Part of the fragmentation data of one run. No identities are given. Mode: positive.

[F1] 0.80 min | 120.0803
103.0490 12
120.0798 100

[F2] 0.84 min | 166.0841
84.9582 3
103.0538 4
107.0538 2
120.0804 100
121.0811 7
124.0942 2
131.0512 3
143.9986 4
149.0601 6
162.0051 7
166.0872 82

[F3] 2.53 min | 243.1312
139.0826 25
141.0653 22
148.0340 20
161.1312 11
171.1224 15
197.1281 60
198.1316 20
220.0466 18
241.1540 19
243.1319 100

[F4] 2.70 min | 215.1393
126.1299 13
155.1109 24
172.9710 9
196.9622 8
215.1419 100

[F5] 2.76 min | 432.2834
173.0563 14
177.1095 10
221.1409 15
291.2846 14
307.1038 11
336.1131 9
415.2501 87
416.2404 17
432.2785 100

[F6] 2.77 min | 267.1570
95.0876 4
123.1173 9
175.1150 5
180.8931 6
207.1044 5
226.0994 6
233.0350 4
249.1517 10
265.1433 5
267.1564 100

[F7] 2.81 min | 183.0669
95.0502 26
96.0531 15
123.0415 9
140.0409 13
141.0494 14
142.1608 3
154.9635 12
155.0690 100
156.0659 13
159.9669 64
160.9727 14
177.9799 25
183.0638 60

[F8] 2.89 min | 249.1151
142.0199 5
143.0531 15
159.0801 16
171.0407 6
175.1341 24
185.0777 14
189.0840 17
199.0794 20
202.0739 14
203.0893 15
204.0768 14
215.1178 20
216.1483 12
216.9753 24
217.0860 16
219.1021 10
229.1171 13
238.0592 13
249.1125 100

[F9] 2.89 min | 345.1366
177.0913 21
181.0480 30
207.0792 26
211.0746 100
212.0799 29
225.1028 25
226.0590 4
233.8422 6
265.1454 10
281.1076 14
285.1742 6
291.0970 16
292.0891 4
309.1110 73
310.1115 20
325.2004 19
326.9222 13
327.0381 7
327.1129 18
327.1845 9
329.1772 15
334.0992 15

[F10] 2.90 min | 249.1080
95.0845 6
203.1226 10
207.0627 7
217.0765 7
231.0930 8
231.1345 5
249.1120 100

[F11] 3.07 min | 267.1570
103.0522 1
119.1058 1
159.0827 4
173.0521 1
184.0533 2
204.0711 2
219.0965 1
231.0921 2
249.1117 17
249.1524 4
250.1170 3
250.1498 2
267.1562 100

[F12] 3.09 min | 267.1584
166.9869 3
169.0575 4
169.2032 2
203.0275 5
216.0753 3
221.0787 3
231.0415 4
231.1091 4
249.1083 12
249.1510 1
267.1558 100

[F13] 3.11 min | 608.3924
133.0873 12
163.0456 18
166.9997 6
177.1116 13
221.1385 5
238.9457 18
245.0401 11
268.1560 13
276.9327 11
283.1184 14
311.1740 4
324.7732 7
355.9851 8
371.1771 9
387.1132 14
387.4077 10
492.0629 11
507.0265 12
508.1665 8
511.1229 6
591.3510 33
591.7219 17
592.3555 10
608.3874 100

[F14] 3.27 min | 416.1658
151.0772 12
162.0702 17
167.0736 13
172.1073 13
188.0699 9
190.0628 12
195.0903 23
205.0911 12
207.0934 17
217.0820 16
247.1273 22
248.0778 8
248.1311 9
255.0551 10
260.0603 11
265.1028 13
267.0574 9
267.1158 9
270.0979 18
285.0704 8
286.1466 4
297.1148 11
414.2726 9
416.1626 100

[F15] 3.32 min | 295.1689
97.0981 22
121.0957 24
123.0466 31
133.0626 16
167.0692 32
192.0763 31
195.1015 42
202.1003 29
209.0263 61
210.0303 28
210.9549 25
211.1337 29
221.1087 50
222.1110 42
225.0803 39
229.1042 23
236.1093 32
237.1154 18
241.1581 36
253.0906 23
257.2602 40
277.1573 100
279.1292 18
293.1195 22
293.1715 20

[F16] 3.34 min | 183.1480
97.0627 9
97.9707 11
125.0218 9
141.9532 12
156.1404 50
156.9830 11
157.1433 25
159.9694 21
176.9803 9
183.1473 100

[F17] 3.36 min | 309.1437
181.0483 19
211.0677 7
216.9989 11
217.0681 15
247.8954 16
258.0929 16
261.1141 13
267.1270 17
273.0170 11
285.1140 33
291.1284 79
293.2108 16
304.8702 13
307.1355 6
309.1402 100

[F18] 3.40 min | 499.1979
132.0980 9
208.0847 11
234.0702 10
244.0495 8
259.1019 6
284.1575 11
301.1328 13
313.1868 5
314.3052 4
387.1024 8
422.4565 4
437.2944 6
462.2454 9
497.1789 17
499.1929 100

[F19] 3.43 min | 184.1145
101.0359 38
156.1386 21
159.9682 20
161.1022 100
162.1022 27
163.1162 51
181.1312 33
184.1184 47

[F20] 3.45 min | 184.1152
97.9690 4
120.0460 6
131.9751 10
137.0553 9
141.9597 7
143.0833 10
144.0922 5
156.1425 30
157.1437 8
161.1010 22
162.1022 7
163.1098 7
179.1072 15
184.1185 100

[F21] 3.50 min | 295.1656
121.0406 18
124.0348 23
159.0543 7
162.0716 11
177.0920 26
181.1219 22
192.9536 16
209.1166 6
249.1814 20
252.1048 6
253.9719 13
259.1446 13
274.0482 12
277.1508 100
279.1331 32
293.2084 16

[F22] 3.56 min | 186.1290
83.0872 9
107.0857 10
117.9786 2
127.0936 24
129.0736 19
145.1042 11
163.1143 100
164.1121 14
164.2125 3
164.8176 4
181.1259 31
182.1294 13
186.1287 55

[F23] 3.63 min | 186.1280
95.0178 12
99.0629 15
127.0975 20
128.0950 22
145.1023 42
159.0137 13
163.1135 100
164.1168 25
165.1172 18
177.0093 12
181.1241 77
186.1292 57

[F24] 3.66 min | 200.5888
111.0748 36
113.1087 100
178.0632 19
196.0898 33
197.0840 48

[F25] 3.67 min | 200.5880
146.0849 83
158.9630 49
167.0439 62
170.0715 55
175.0330 33
178.0644 37
183.1467 58
184.0879 44
196.0767 100
197.0740 58
198.0360 66
199.0318 17

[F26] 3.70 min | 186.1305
109.1051 7
127.0892 7
140.0023 13
141.1187 11
153.0882 12
159.0074 6
163.1130 100
164.1128 6
181.1302 15
181.9501 5
182.1175 8
186.1287 47

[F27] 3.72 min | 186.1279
95.0147 11
139.1092 13
145.1026 23
162.0000 7
163.1125 100
164.1119 17
181.1248 58
181.9586 10
182.1219 10
186.1295 74

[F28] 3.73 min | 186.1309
97.9918 10
121.0677 6
127.0944 7
135.0831 7
146.1038 22
163.0759 5
163.1124 100
181.1253 44
181.9459 9
182.1326 8
186.1305 91

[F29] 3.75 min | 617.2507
165.0912 5
204.0760 7
207.1189 9
225.1456 10
245.0330 6
249.0234 10
257.0960 3
263.1128 6
284.1732 6
292.9450 2
298.1036 9
304.1299 7
320.1924 6
323.2556 3
331.1120 4
335.0844 6
385.1580 4
389.9649 2
437.0856 6
449.2339 5
474.2267 4
485.2222 4
528.1702 3
608.3063 3
614.2972 3
614.3608 4
615.2988 3
617.2529 100

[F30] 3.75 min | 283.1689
103.0496 13
107.0493 42
108.0522 19
121.1045 8
138.0643 17
163.0756 13
173.0916 20
189.1286 15
190.1299 18
220.9938 10
225.2227 9
237.0752 13
241.1426 19
247.0314 7
247.2410 10
259.0845 13
281.1475 15
283.1724 100

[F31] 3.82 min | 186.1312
107.0505 10
117.9390 6
127.0951 17
145.1041 5
146.1034 14
163.1156 100
164.1165 25
170.0795 10
181.1258 33
186.1309 94

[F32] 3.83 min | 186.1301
95.0179 9
95.0721 2
107.0538 4
121.0622 6
136.0829 5
145.1004 10
163.1141 100
163.9328 6
164.1224 18
180.0180 8
181.1247 44
181.9457 4
186.1326 69

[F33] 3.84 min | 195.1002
167.1163 94
177.0519 100

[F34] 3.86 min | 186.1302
75.0229 10
123.1189 4
145.1047 17
163.1142 100
164.1150 15
169.0859 7
181.1337 12
181.9465 7
182.1296 5
186.1324 77

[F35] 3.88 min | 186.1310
77.0056 4
93.0331 17
121.0667 7
127.0899 12
145.1021 15
146.1116 9
163.1134 73
163.2090 3
163.9358 9
164.1123 16
166.1171 9
167.0708 8
181.1245 73
182.1292 8
183.1218 5
186.1298 100

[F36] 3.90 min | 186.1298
93.0362 5
127.0886 8
145.1038 12
163.1148 100
164.1186 9
167.1109 4
179.9609 5
181.1251 46
182.1278 6
186.1295 70

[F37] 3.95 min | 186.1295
89.0424 4
115.0571 4
125.9843 3
127.0948 18
145.1061 15
146.1135 4
163.1146 100
164.1230 16
174.9626 5
177.0133 4
181.0029 5
181.1245 39
186.1288 53

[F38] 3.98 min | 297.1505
99.0818 29
128.0622 16
133.0641 19
183.0823 19
185.0907 4
192.9995 20
196.0805 23
199.0744 16
200.0753 22
211.0710 21
222.0640 17
223.0651 14
224.0731 12
231.0740 19
233.1425 19
236.9240 14
237.1029 19
238.0870 13
251.1148 20
251.2049 23
263.2026 15
279.1419 27
297.1510 100

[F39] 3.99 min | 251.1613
117.0970 9
139.0500 8
151.1100 17
206.0340 6
213.8592 5
251.1638 100

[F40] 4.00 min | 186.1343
90.0421 6
121.0739 10
127.0893 13
135.0824 6
137.1150 6
145.1046 16
163.1141 100
163.9442 5
164.1166 17
181.1239 24
182.1253 11
183.1240 4
186.1309 73

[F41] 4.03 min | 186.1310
93.0373 8
120.9781 6
121.0655 8
127.0918 8
134.9601 7
141.0524 5
145.1037 19
146.1109 4
157.0824 5
163.1140 82
164.1167 12
167.1116 8
167.1331 7
181.1267 67
182.1208 15
183.1253 5
186.1317 100

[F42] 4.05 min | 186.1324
75.0268 4
121.0660 3
127.0924 8
163.0873 4
163.1149 100
163.9458 6
164.1128 10
181.1265 26
181.9583 4
182.1264 6
186.1292 76

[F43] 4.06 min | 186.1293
79.0225 3
95.0139 2
107.0492 3
127.0917 7
133.9434 3
145.1058 17
146.1079 4
163.1152 100
164.0309 4
164.1165 11
165.1209 5
167.1414 3
171.0633 3
180.0170 4
181.1259 26
181.9565 3
182.1236 6
183.1279 3
186.1309 80

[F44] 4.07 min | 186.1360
99.0636 3
108.0490 2
128.9526 3
139.1107 4
145.1050 8
163.1136 100
164.1192 4
181.0164 6
181.1242 30
182.1330 8

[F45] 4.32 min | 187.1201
97.0644 12
100.0855 13
129.9738 17
163.1161 15
164.1149 41
164.9809 10
177.1397 12
181.1340 23
182.1839 8
187.1184 100

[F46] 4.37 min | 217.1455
135.0858 17
153.0880 13
183.0954 5
189.1157 11
192.9873 9
217.1431 100

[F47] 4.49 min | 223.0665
191.0038 11
199.9747 9
201.9907 6
208.0257 9
223.0646 100

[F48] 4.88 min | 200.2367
199.1729 8
199.5855 7
200.1743 14
200.2364 100
200.2809 4

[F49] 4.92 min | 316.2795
86.0590 8
104.0419 5
108.0801 7
119.0899 8
125.0368 4
180.0563 7
197.1937 5
214.2199 6
231.1252 4
237.2206 5
246.2267 5
248.2493 7
250.2558 15
251.2470 7
257.0045 6
260.2346 8
261.2437 5
262.2520 7
263.2376 4
278.2472 7
279.2408 5
280.2625 100
281.2687 17
290.1682 4
298.2814 4
299.2770 14
311.0741 4
314.2350 6

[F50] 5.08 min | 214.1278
102.0005 41
105.0752 13
168.9698 7
214.1260 100

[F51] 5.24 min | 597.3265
131.0616 10
172.1026 7
173.1151 7
175.0702 5
183.0979 19
189.1208 9
228.1306 8
245.1433 5
307.0817 6
349.0636 6
382.8782 7
394.8040 7
395.9013 5
397.2274 6
409.2202 17
437.1840 5
437.2208 5
463.3043 8
467.2939 4
476.8827 4
483.1841 5
489.1937 4
492.1355 4
539.0796 7
553.2905 7
594.2967 5
595.3481 10
597.3239 100

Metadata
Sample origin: Homo sapiens
Instrument: maXis
Preparation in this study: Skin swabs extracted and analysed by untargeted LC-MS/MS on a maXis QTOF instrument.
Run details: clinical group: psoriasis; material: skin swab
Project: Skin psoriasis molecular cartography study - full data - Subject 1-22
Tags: Skin, Psoriasis
